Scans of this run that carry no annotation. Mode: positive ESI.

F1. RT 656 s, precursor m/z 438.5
104.3:20 242.3:23 252.9:23 266.4:27 272.3:22 301.1:31 306.9:23 309.1:25 336.9:22 369.2:20 371.1:19 371.2:36 406.7:24 433.9:19 435.2:22 435.4:19 438.3:30 438.5:999

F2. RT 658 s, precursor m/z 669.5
159.0:98 159.1:67 173.1:57 227.0:136 283.3:58 287.2:52 362.9:54 362.9:111 430.9:69 437.2:74 498.9:115 557.8:69 566.9:80 666.9:73 667.0:115 668.0:108 669.3:62 669.5:999

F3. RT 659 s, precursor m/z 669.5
159.0:91 189.8:56 227.0:290 228.0:48 266.0:47 283.3:56 315.2:52 330.7:51 362.9:73 430.9:66 498.9:61 606.8:49 640.4:73 665.9:47 667.0:92 667.5:118 669.5:999 669.6:107

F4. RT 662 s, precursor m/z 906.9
159.0:157 227.0:999 229.0:119 362.9:137 430.9:224 494.6:244 498.9:166 504.2:139 566.9:379 634.9:178 702.9:232 703.9:151 770.8:157 877.1:115 903.4:325 903.6:301 904.4:198 904.6:190

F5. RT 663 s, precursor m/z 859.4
79.6:106 131.0:106 169.3:112 201.0:110 227.0:430 242.9:121 252.9:130 420.4:101 524.8:115 551.5:112 551.8:108 564.8:117 702.9:121 787.9:110 857.7:135 859.4:999 859.5:123 859.7:130

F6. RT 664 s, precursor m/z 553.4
441.2:63 442.2:54 497.3:999 498.3:315 499.3:76 550.6:122 551.0:48 551.3:60 551.6:53 553.4:77

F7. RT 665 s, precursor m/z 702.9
159.0:405 227.0:703 292.1:110 331.2:100 362.9:290 401.7:94 430.9:999 498.9:192 552.8:94 566.9:143 599.4:104 639.7:98 669.5:509 669.6:114 670.0:225 670.2:106 699.5:161 702.5:364

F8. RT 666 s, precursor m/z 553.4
111.2:68 226.9:88 255.3:68 352.9:77 404.1:66 441.2:96 442.2:68 472.0:68 497.3:999 498.3:470 499.3:91 550.4:71 550.6:185 551.4:72 551.6:119 553.4:220 553.4:100 553.6:103

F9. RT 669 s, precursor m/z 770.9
109.1:111 120.6:106 159.0:280 216.1:133 227.0:999 227.9:98 294.9:106 307.2:100 361.2:96 362.9:440 401.1:96 430.9:461 461.4:102 498.9:366 566.9:639 634.9:172 727.5:102 770.8:121

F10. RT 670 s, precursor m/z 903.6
227.0:899 362.9:198 498.9:181 503.2:185 537.2:216 538.3:622 539.3:187 565.2:335 566.2:287 566.9:172 581.3:212 606.2:229 607.2:192 625.3:677 626.3:263 634.9:234 770.8:366 903.6:999

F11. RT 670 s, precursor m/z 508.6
175.9:54 227.0:115 257.2:55 260.1:54 268.3:52 270.3:72 285.3:51 357.2:62 360.8:55 371.2:81 438.2:58 439.1:105 440.2:60 441.3:58 464.2:57 470.3:63 506.6:115 508.6:999

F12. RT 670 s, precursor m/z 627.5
159.0:94 227.0:146 244.2:106 268.3:83 305.1:80 311.3:95 340.4:77 352.9:94 353.0:80 422.9:114 539.4:75 585.5:92 624.6:136 625.3:80 625.4:106 625.6:119 627.5:999 627.6:97

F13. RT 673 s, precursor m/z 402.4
58.1:106 114.6:79 119.1:105 132.1:86 146.1:88 150.1:244 151.1:86 201.0:68 217.7:71 227.0:86 229.1:68 266.0:95 291.7:99 397.3:77 400.3:114 402.4:999

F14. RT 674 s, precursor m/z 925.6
159.0:151 227.0:182 320.9:86 362.9:111 430.9:115 521.3:78 522.6:124 537.2:258 645.3:88 678.0:89 699.5:78 922.0:999 923.0:340 923.6:88 923.6:107 925.5:190 925.6:112 925.7:89

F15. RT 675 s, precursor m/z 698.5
227.0:825 230.1:101 233.2:92 243.9:99 283.3:90 289.9:93 311.3:97 357.1:92 359.3:99 362.9:112 430.9:320 498.9:149 566.9:278 634.9:193 669.5:221 698.2:111 698.5:999 698.6:95

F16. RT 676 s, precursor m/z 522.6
184.9:11 227.0:16 270.2:85 270.3:20 271.2:11 271.3:10 284.3:10 298.3:87 299.3:13 457.3:10 520.4:222 520.6:34 522.4:32 522.6:999

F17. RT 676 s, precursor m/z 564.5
82.1:29 144.1:27 159.0:105 227.0:173 227.9:56 252.9:36 255.1:24 294.9:22 317.1:22 338.0:22 362.9:94 430.9:77 555.7:22 561.4:23 562.2:24 562.6:35 564.5:999 564.6:22

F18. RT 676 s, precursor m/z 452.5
170.1:48 215.3:46 223.9:46 227.0:42 239.3:62 252.9:70 256.3:55 257.3:57 261.0:49 267.0:48 315.1:49 321.9:61 385.2:48 423.9:48 452.3:58 452.4:41 452.5:999

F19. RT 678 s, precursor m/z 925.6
227.0:358 243.1:89 378.9:85 430.9:98 456.8:84 494.6:87 498.9:109 500.3:111 537.2:195 646.3:85 678.0:168 790.0:108 799.6:90 922.0:999 923.0:274 923.6:109 924.0:100 925.5:193

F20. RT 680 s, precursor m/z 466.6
128.9:55 214.3:40 226.9:112 227.1:56 242.2:47 270.3:67 333.2:39 335.2:38 357.3:57 384.8:48 395.0:42 458.5:49 464.5:51 466.2:41 466.3:135 466.4:55 466.5:999 466.8:42

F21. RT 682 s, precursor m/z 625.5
154.9:57 216.9:108 227.0:91 273.0:62 338.3:63 340.4:101 341.4:104 420.9:58 422.9:70 485.7:58 497.3:61 501.2:70 520.4:76 554.9:58 622.5:79 625.5:999 625.7:97 625.7:61

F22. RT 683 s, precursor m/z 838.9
159.0:112 227.0:999 239.2:87 362.9:109 430.9:245 436.1:95 451.3:109 498.9:142 500.9:87 522.6:120 566.9:173 634.9:163 702.9:236 703.9:109 710.5:81 770.8:253 835.6:90 836.6:87

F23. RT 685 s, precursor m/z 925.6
227.0:228 228.0:104 521.3:71 537.2:111 538.2:80 559.2:62 588.2:69 613.3:68 645.3:145 678.0:64 702.9:64 790.0:93 922.0:999 923.0:168 923.6:131 925.6:179 925.6:123 925.8:68

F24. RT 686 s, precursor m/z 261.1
86.6:91 150.0:99 190.0:81 191.0:77 195.0:93 233.9:77 258.3:87 259.0:87 259.1:97 259.1:73 259.3:91 260.8:77 261.0:65 261.1:999

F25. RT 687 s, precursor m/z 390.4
108.9:51 123.0:57 167.1:59 171.5:48 227.0:45 252.9:143 296.3:57 320.9:48 321.2:61 325.0:44 362.9:52 370.8:52 385.8:54 388.2:70 388.4:46 390.2:94 390.3:51 390.4:999

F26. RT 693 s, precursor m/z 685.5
98.3:18 146.1:20 149.1:19 176.1:22 227.0:82 243.2:18 243.7:22 266.3:18 362.9:31 379.9:28 441.2:18 516.6:18 599.3:38 682.6:18 683.3:20 683.4:57 683.6:25 685.4:999

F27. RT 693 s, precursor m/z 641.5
124.1:46 136.1:49 227.0:49 301.2:58 301.2:41 312.3:46 347.3:43 362.9:55 377.2:51 430.9:86 437.2:70 440.9:40 489.1:46 638.5:41 639.4:59 641.2:46 641.5:999 641.6:45

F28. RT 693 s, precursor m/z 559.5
162.0:58 175.1:49 208.0:57 227.0:96 232.1:49 252.9:52 271.9:63 322.3:62 334.9:53 357.1:66 362.9:51 497.2:59 513.4:54 524.8:78 557.3:49 557.4:63 559.4:147 559.5:999

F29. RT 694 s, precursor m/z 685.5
226.9:12 683.4:7 685.2:6 685.4:999 685.6:6 685.7:6 685.7:7

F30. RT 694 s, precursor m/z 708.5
227.0:302 335.8:110 362.9:140 436.9:110 439.2:401 494.8:112 495.3:999 496.3:346 498.9:147 551.3:592 552.3:261 607.4:313 663.5:574 664.5:245 665.4:114 670.5:145 704.8:169 708.5:714

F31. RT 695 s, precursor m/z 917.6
159.0:673 227.0:999 229.0:294 249.9:300 257.1:294 326.9:307 352.8:398 362.9:561 430.9:836 439.1:300 537.2:477 538.2:470 589.2:327 640.3:536 645.3:503 685.4:372 780.8:431 917.6:790

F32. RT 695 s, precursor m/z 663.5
185.1:94 226.9:191 362.9:292 383.1:108 431.9:94 439.2:215 440.2:108 456.8:104 495.3:672 496.3:218 515.9:90 552.3:100 607.4:236 608.4:157 661.4:84 661.5:161 663.5:999 663.5:85

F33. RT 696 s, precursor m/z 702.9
94.9:108 159.0:503 227.0:540 358.2:98 362.9:565 430.9:999 431.9:131 439.2:168 495.0:98 495.3:191 498.9:233 499.9:137 551.3:345 566.9:268 631.5:129 663.5:314 699.0:102 699.5:370

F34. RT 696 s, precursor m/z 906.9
159.0:244 227.0:999 241.2:168 430.9:195 504.3:145 538.3:176 539.3:166 607.2:203 625.3:170 626.3:251 627.3:152 629.2:206 634.9:150 686.4:150 702.9:183 770.8:156 903.6:315 904.6:215

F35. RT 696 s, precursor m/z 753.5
157.1:76 159.0:74 205.1:77 224.9:87 273.1:87 447.9:90 672.1:102 685.4:999 686.4:928 687.4:216 709.4:173 710.4:176 711.4:252 712.4:197 728.4:76 751.4:115 753.4:173 753.6:109

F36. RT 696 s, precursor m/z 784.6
118.1:145 122.1:999 123.1:184 124.1:183 184.1:132 195.0:90 227.0:240 358.1:71 498.9:90 617.5:78 631.6:90 649.6:60 663.5:87 685.4:277 686.4:112 687.4:63 781.6:99 782.6:69

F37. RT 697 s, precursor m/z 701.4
159.0:438 216.9:89 227.0:681 228.0:91 362.9:208 430.9:487 431.9:134 498.9:217 544.6:100 566.9:382 670.0:106 686.4:95 698.5:483 698.6:108 699.0:628 699.5:320 701.4:999 701.5:145

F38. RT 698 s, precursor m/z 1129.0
227.0:48 462.9:53 466.5:999 467.5:341 468.5:110 685.4:87 1129.0:108

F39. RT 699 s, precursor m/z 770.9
73.2:89 108.1:394 159.0:338 177.1:91 226.9:110 227.0:999 228.0:151 362.9:174 430.9:607 489.3:93 498.9:352 499.9:133 566.9:255 567.9:97 595.9:99 634.9:197 726.4:91 768.4:97

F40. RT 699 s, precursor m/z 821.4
72.7:110 147.0:130 155.1:89 159.0:258 162.1:89 163.1:110 164.1:89 227.0:309 263.1:96 313.0:89 498.9:94 547.5:94 639.5:101 685.4:999 686.4:659 687.4:267 817.5:96 819.6:105

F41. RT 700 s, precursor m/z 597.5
159.0:116 226.9:185 228.0:44 259.3:38 294.9:34 362.9:136 475.2:46 492.6:62 498.9:49 530.5:48 531.5:34 551.5:34 593.4:35 595.4:87 595.7:34 597.5:999 597.6:56 597.6:44

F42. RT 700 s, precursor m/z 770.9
53.7:102 108.1:500 112.1:104 155.8:106 159.0:233 227.0:999 229.0:112 263.1:131 362.9:337 430.9:181 498.9:477 499.9:139 550.2:112 566.9:196 634.9:246 702.9:191 727.4:131 767.6:117

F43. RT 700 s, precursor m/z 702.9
159.0:218 227.0:999 228.0:164 294.9:179 362.9:571 430.9:829 431.9:125 495.3:276 498.9:309 551.3:139 566.9:122 634.9:104 663.5:137 699.0:120 699.7:129 700.6:108 700.8:131 702.5:187

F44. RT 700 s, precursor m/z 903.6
227.0:999 244.2:185 362.9:288 430.9:268 498.9:155 537.2:155 538.3:284 565.3:157 567.2:155 608.3:148 625.3:201 629.2:221 634.9:305 702.9:212 770.9:235 771.9:148 838.8:164 903.6:392

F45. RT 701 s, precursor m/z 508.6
226.9:15 236.2:14 256.3:66 257.3:22 284.3:33 285.3:22 296.2:11 306.9:10 326.3:11 332.4:11 355.4:10 371.2:35 382.4:10 506.4:10 506.6:12 508.3:10 508.5:19 508.5:999

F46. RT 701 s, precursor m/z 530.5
159.0:28 184.9:19 218.2:20 227.0:94 270.6:21 302.9:23 330.3:21 362.9:19 417.8:20 424.1:20 430.9:20 431.2:21 471.1:20 487.8:20 527.4:20 528.5:22 530.4:32 530.5:999

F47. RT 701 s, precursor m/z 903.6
159.0:264 227.0:999 245.1:167 294.9:110 362.9:255 430.9:174 498.9:160 503.2:198 538.3:291 565.2:152 566.9:165 592.3:121 625.3:165 629.2:150 634.9:308 770.8:158 900.8:191 903.6:356

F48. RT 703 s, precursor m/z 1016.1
227.0:217 266.9:91 360.0:100 362.9:98 488.9:100 494.6:106 508.5:999 509.0:85 509.5:578 510.5:89 511.6:96 592.8:96 634.9:106 792.3:145 861.4:110 882.8:94 915.3:93 924.8:87

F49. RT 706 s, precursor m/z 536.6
169.1:77 179.2:75 183.1:77 201.0:73 226.3:78 226.9:70 230.9:75 266.0:73 268.3:73 327.1:75 336.9:186 425.2:75 482.8:78 532.9:72 534.3:75 534.6:153 534.6:116 536.6:999

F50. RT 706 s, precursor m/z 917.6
227.0:999 362.9:624 416.9:351 430.9:755 439.2:422 522.3:315 537.2:791 566.0:369 607.3:315 621.3:553 639.3:583 770.8:309 780.8:303 790.0:410 830.6:375 848.1:303 906.8:369 917.6:476

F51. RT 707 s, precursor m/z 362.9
49.8:90 159.0:740 160.0:260 161.0:103 171.1:96 179.6:109 207.7:76 226.7:96 227.0:999 252.9:86 271.0:76 324.1:86 360.2:76 360.2:74 361.3:84 363.1:100 363.2:103 363.2:162

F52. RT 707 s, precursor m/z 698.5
141.6:87 159.0:249 164.1:89 172.3:91 227.0:999 311.3:91 362.9:203 420.2:108 430.9:452 498.9:179 562.5:104 566.9:322 579.6:93 583.6:89 634.9:182 695.5:112 698.5:623 698.6:100

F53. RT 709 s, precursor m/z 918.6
215.0:286 227.0:999 361.2:321 362.9:748 413.3:298 473.5:327 498.9:491 503.2:427 537.2:543 539.2:304 579.3:847 580.3:444 590.8:339 606.3:339 613.2:421 645.3:520 646.3:345 790.0:339

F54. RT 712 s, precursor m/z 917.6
159.0:632 226.9:999 294.9:340 430.9:428 485.2:347 498.9:367 521.3:340 537.2:571 579.3:619 580.3:347 592.3:340 607.3:394 613.2:517 640.3:462 645.3:802 705.2:360 917.6:924 917.7:380

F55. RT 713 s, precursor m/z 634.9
130.2:73 159.0:390 226.4:73 227.0:999 227.9:91 228.0:169 284.3:82 320.9:80 357.2:84 362.9:554 430.9:652 431.9:89 432.9:96 469.9:80 483.5:78 498.9:185 566.9:169 567.9:84

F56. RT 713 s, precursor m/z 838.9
87.3:72 159.0:165 199.0:79 227.0:999 254.3:73 294.9:85 326.1:90 362.9:192 425.1:70 430.9:359 566.9:563 567.9:124 634.9:177 701.7:87 702.9:235 770.9:133 836.6:95 838.9:85

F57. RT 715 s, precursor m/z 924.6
227.0:178 229.0:90 242.9:110 379.9:116 397.2:70 430.9:134 447.9:97 537.2:123 566.9:77 634.9:99 645.3:151 646.3:111 846.8:70 920.6:86 922.0:999 922.7:87 923.0:450 924.6:273

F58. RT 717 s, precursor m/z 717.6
109.1:86 140.0:70 159.0:72 185.1:67 211.8:70 214.2:65 227.0:81 231.2:84 243.9:107 347.9:68 362.9:111 446.9:70 510.8:67 552.8:65 557.5:74 648.5:81 715.2:71 717.5:999

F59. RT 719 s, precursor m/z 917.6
147.0:282 227.0:999 244.9:305 269.0:372 279.1:265 320.2:288 401.2:310 430.9:536 480.3:277 494.6:277 566.9:322 581.2:293 639.3:344 678.0:401 790.0:310 854.8:316 914.6:367 917.6:333

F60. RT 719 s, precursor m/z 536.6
149.0:38 226.9:36 266.0:43 282.0:37 284.3:121 285.3:74 319.2:42 337.3:41 347.1:38 469.4:36 485.3:36 489.8:38 489.9:36 515.3:37 520.8:41 533.3:37 534.6:50 536.6:999

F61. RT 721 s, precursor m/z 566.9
64.0:100 80.4:96 130.0:103 159.0:523 227.0:999 254.3:132 294.9:256 295.9:92 362.9:662 363.9:115 430.9:549 431.9:143 492.6:120 498.9:124 510.6:135 563.5:141 566.6:184 566.7:132

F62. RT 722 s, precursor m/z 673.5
159.0:130 174.9:88 263.2:99 268.3:92 362.9:92 404.9:105 430.9:115 434.4:92 467.1:92 538.9:95 548.4:86 630.4:130 642.9:97 670.0:154 670.5:249 671.0:93 671.5:103 673.5:999

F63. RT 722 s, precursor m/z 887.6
227.0:112 515.2:68 531.2:153 532.2:111 548.2:80 549.2:165 550.3:75 559.2:186 591.3:810 592.3:418 593.3:84 608.3:137 609.3:453 610.3:154 611.3:56 869.6:126 870.6:121 887.6:999

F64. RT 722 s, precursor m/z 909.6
227.0:680 362.9:188 430.9:188 537.2:750 538.2:401 555.2:449 556.2:226 581.2:454 582.2:231 587.3:353 588.3:205 613.2:332 631.3:771 632.3:324 634.9:219 702.9:161 770.8:217 909.6:999

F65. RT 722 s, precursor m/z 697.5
159.0:123 227.0:457 261.2:99 301.2:130 324.2:92 422.9:94 430.9:169 440.0:134 444.4:112 546.4:108 563.5:158 566.9:285 693.6:99 694.6:224 695.6:244 696.0:105 697.5:999 697.6:169

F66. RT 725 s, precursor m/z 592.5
106.5:42 184.9:41 227.0:100 244.1:43 252.9:40 284.3:63 490.3:39 505.8:42 525.3:68 555.8:44 562.9:47 571.3:39 589.4:88 589.7:54 590.4:72 590.5:69 592.5:999 592.6:53

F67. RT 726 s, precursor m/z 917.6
92.9:476 226.9:710 362.9:999 371.2:375 393.2:382 413.2:429 437.2:390 440.9:398 448.1:375 509.9:398 564.2:406 579.3:562 592.9:453 635.2:414 640.3:500 661.5:382 914.6:382 917.6:749

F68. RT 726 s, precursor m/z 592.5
216.9:30 227.0:47 252.9:26 254.3:28 282.3:47 298.9:34 320.0:29 354.9:39 388.9:27 398.8:31 454.2:26 456.8:34 588.5:45 589.4:59 589.7:56 590.1:53 592.3:30 592.5:999

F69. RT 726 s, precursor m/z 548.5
159.0:87 217.1:87 226.9:117 244.0:95 259.0:89 270.2:630 271.2:126 280.3:78 298.3:159 299.3:145 326.3:328 523.3:98 526.0:104 545.6:85 546.5:133 546.6:91 548.5:999 548.8:83

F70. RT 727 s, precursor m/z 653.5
107.0:69 110.0:87 219.1:82 227.0:228 283.3:72 283.3:69 328.2:76 362.9:89 378.9:67 379.9:67 379.9:80 515.9:74 650.4:80 650.6:99 651.6:130 651.7:105 653.4:67 653.5:999

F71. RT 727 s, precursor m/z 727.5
159.0:94 227.0:112 318.3:54 339.3:53 346.2:64 362.9:54 381.2:53 404.9:54 439.2:56 571.5:66 592.8:81 685.4:999 686.4:652 687.4:128 689.8:57 705.8:55 725.5:57 727.5:266

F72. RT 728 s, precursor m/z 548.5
154.4:65 159.0:61 242.9:90 256.3:58 270.2:658 271.2:121 298.3:253 299.3:71 326.3:293 327.3:122 437.2:59 503.3:58 541.4:64 545.3:66 546.4:67 546.5:60 548.3:113 548.5:999

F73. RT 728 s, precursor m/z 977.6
227.0:999 294.9:207 362.9:483 430.9:238 466.5:160 498.9:171 566.9:217 593.2:248 594.2:187 631.3:302 632.3:185 702.9:321 770.8:305 906.8:166 909.5:467 910.5:333 931.5:335 932.5:475

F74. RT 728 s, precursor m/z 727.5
146.1:77 159.0:102 188.1:71 217.2:65 226.9:147 229.0:68 320.9:77 362.9:67 590.5:69 660.8:80 685.4:999 686.4:544 687.4:118 725.7:115 725.9:71 727.5:174 727.7:71 727.8:96

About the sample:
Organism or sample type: Cyanobacteria
Acquired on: maXis
Preparation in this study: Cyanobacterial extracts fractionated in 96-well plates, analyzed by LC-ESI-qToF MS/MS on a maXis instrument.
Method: LC-ESI-qToF MS/MS, maXis
Study: Cyanobacteria
